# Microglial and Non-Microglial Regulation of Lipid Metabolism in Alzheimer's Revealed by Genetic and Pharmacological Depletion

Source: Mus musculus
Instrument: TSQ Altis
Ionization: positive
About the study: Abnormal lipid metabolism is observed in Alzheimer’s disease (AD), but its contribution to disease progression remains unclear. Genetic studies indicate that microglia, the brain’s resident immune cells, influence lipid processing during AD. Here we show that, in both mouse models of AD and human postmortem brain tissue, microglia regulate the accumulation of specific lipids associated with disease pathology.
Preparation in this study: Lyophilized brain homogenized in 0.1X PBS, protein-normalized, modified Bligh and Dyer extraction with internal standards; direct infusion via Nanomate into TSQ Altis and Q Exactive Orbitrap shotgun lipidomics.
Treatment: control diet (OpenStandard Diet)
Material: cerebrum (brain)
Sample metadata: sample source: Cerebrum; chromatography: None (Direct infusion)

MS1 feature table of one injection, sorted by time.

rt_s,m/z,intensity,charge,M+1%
1,671.5,8.7e4,-,-
2,539.7,1.6e5,-,-
2,779.5,4.9e4,-,-
3,572.3,8.6e5,-,-
4,529.3,7.3e5,-,-
4,650.3,5.6e5,-,-
4,513.1,4.0e5,-,-
4,560.6,2.7e5,-,-
4,657.4,2.1e5,-,-
4,565.2,1.7e5,-,-
4,662.1,9.2e4,-,-
4,693.9,6.3e4,-,-
5,659.4,8.8e4,-,-
5,848.2,6.4e4,-,-
5,797.0,3.1e4,-,-
6,576.8,6.5e5,-,-
6,483.8,1.3e5,-,-
6,538.9,1.1e5,-,-
7,667.7,1.2e5,-,-
7,669.8,1.0e5,-,-
7,585.3,8.9e5,-,-
7,633.9,1.8e5,-,-
7,663.7,9.3e4,-,-
7,821.7,7.1e4,-,-
7,728.2,6.0e4,-,-
7,744.9,4.9e4,-,-
7,720.2,4.8e4,-,-
8,507.9,2.6e5,-,-
8,692.0,6.1e4,-,-
8,826.9,4.4e4,-,-
8,724.0,4.0e4,-,-
9,609.0,9.4e4,-,-
10,503.9,1.8e5,-,-
10,605.7,8.5e4,-,-
10,646.9,8.0e4,-,-
10,660.0,7.3e4,-,-
10,719.6,6.6e4,-,-
10,687.3,5.7e4,-,-
10,770.7,3.6e4,-,-
11,657.0,1.3e5,-,-
11,699.8,6.5e4,-,-
12,542.8,5.4e5,-,-
12,527.1,2.8e5,-,-
12,566.5,1.4e5,-,-
13,591.6,1.3e5,-,-
13,828.7,3.3e4,-,-
13,792.9,1.6e4,-,-
13,515.7,1.9e5,-,-
13,600.8,9.1e4,-,-
13,844.8,5.9e4,-,-
14,670.2,6.8e4,-,-
15,549.9,1.2e5,-,-
16,704.1,1.3e5,-,-
16,606.2,9.9e4,-,-
16,622.5,7.3e4,-,-
